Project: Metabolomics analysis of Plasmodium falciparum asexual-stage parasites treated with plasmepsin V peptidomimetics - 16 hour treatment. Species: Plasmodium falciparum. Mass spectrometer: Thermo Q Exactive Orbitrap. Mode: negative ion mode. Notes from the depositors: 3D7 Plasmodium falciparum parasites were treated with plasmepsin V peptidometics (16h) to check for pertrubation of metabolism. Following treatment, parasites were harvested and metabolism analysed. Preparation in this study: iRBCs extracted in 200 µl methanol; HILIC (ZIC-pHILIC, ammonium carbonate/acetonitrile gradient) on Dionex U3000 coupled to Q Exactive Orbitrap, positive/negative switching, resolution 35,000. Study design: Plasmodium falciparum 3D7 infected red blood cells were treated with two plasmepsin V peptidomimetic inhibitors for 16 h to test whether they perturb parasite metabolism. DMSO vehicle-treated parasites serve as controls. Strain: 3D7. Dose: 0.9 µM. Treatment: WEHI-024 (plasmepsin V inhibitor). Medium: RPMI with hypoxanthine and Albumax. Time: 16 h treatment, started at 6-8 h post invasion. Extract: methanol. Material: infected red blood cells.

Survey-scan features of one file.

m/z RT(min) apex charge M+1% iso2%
328.879 12.54 2.1e5 - - -
111.020 12.54 1.3e5 - - -
250.037 12.54 1.3e5 - - -
344.878 12.54 6.2e4 - - -
117.019 12.55 5.6e4 - - -
342.075 12.57 1.1e5 - - -
352.946 12.57 5.9e4 - - -
275.068 12.60 8.0e4 - - -
90.971 12.64 1.3e5 - - -
312.953 12.64 1.0e5 - - -
245.043 12.65 1.8e5 - - -
453.970 12.65 7.9e4 - - -
220.119 12.65 5.2e4 - - -
246.981 12.67 1.4e5 - - -
519.941 12.67 6.5e4 - - -
572.081 12.67 5.8e4 1 14 -
225.000 12.68 1.3e5 - - -
141.017 12.68 9.1e4 - - -
101.024 12.70 2.8e5 1 4 -
185.007 12.70 8.2e4 - - -
587.367 12.70 6.7e4 - - -
151.061 12.72 1.1e5 - - -
472.089 12.72 1.0e5 1 10 -
321.096 12.72 6.8e4 - - -
212.057 12.72 5.5e4 - - -
164.035 12.73 2.5e5 - - -
326.062 12.73 7.5e4 - - -
149.046 12.75 1.3e5 - - -
363.154 12.75 1.1e5 1 17 -
294.179 12.75 6.2e4 - - -
193.072 12.75 5.8e4 - - -
348.006 12.76 2.3e5 1 20 -
341.172 12.76 1.2e5 1 22 -
341.989 12.76 1.1e5 - - -
199.001 12.76 7.1e4 - - -
383.122 12.78 2.8e5 1 24 -
405.104 12.78 2.3e5 1 24 -
632.402 12.78 1.4e5 1 40 -
161.046 12.78 1.3e5 - - -
391.154 12.78 1.0e5 1 24 -
413.137 12.78 7.1e4 - - -
533.050 12.78 6.6e4 1 43 -
453.335 12.80 1.7e5 - - -
631.394 12.80 1.4e5 - - -
421.076 12.80 6.8e4 - - -
382.112 12.80 6.5e4 - - -
467.079 12.81 7.5e4 - - -
858.573 12.81 5.8e4 - - -
413.977 12.83 1.5e5 - - -
427.086 12.83 1.3e5 1 25 -
301.995 12.83 1.2e5 1 10 -
236.024 12.83 9.6e4 - - -
119.050 12.83 6.2e4 - - -
201.038 12.85 1.9e5 - - -
241.031 12.85 6.8e4 - - -
443.060 12.85 5.3e4 - - -
258.015 12.88 1.6e5 - - -
363.979 12.88 1.0e5 1 10 -
407.961 12.88 7.2e4 - - -
447.953 12.88 6.1e4 - - -
323.987 12.89 1.7e5 - - -
218.023 12.89 1.7e5 - - -
429.951 12.89 1.1e5 - - -
469.944 12.89 5.2e4 - - -
431.154 12.89 5.2e4 - - -
211.001 12.93 2.8e5 - - -
416.842 13.01 8.9e4 - - -
236.078 13.03 1.1e5 1 15 -
410.825 13.03 7.8e4 - - -
450.817 13.03 5.3e4 - - -
87.009 13.04 9.8e4 - - -
178.044 13.04 6.8e4 - - -
344.853 13.06 1.2e5 - - -
350.870 13.06 1.2e5 - - -
288.897 13.06 5.7e4 - - -
310.878 13.07 2.2e5 - - -
176.057 13.07 5.3e4 - - -
90.971 13.09 1.6e5 - - -
288.120 13.09 1.1e5 1 17 11
278.881 13.09 6.8e4 - - -
312.070 13.11 2.2e5 1 13 -
434.008 13.11 5.2e4 - - -
432.816 13.12 7.3e4 - - -
334.052 13.12 7.3e4 - - -
304.860 13.12 5.7e4 - - -
382.136 13.14 8.4e4 1 16 -
281.088 13.14 7.4e4 - - -
328.044 13.16 8.6e4 - - -
263.077 13.16 5.2e4 - - -
227.079 13.17 1.1e5 - - -
94.981 13.19 2.8e5 - - -
448.790 13.21 7.1e4 - - -
352.082 13.21 6.6e4 - - -
238.889 13.22 2.3e5 - - -
326.852 13.24 2.0e5 - - -
426.800 13.24 8.7e4 - - -
366.844 13.26 8.8e4 - - -
360.827 13.26 8.7e4 - - -
322.872 13.27 5.5e4 - - -
89.024 13.29 7.7e4 - - -
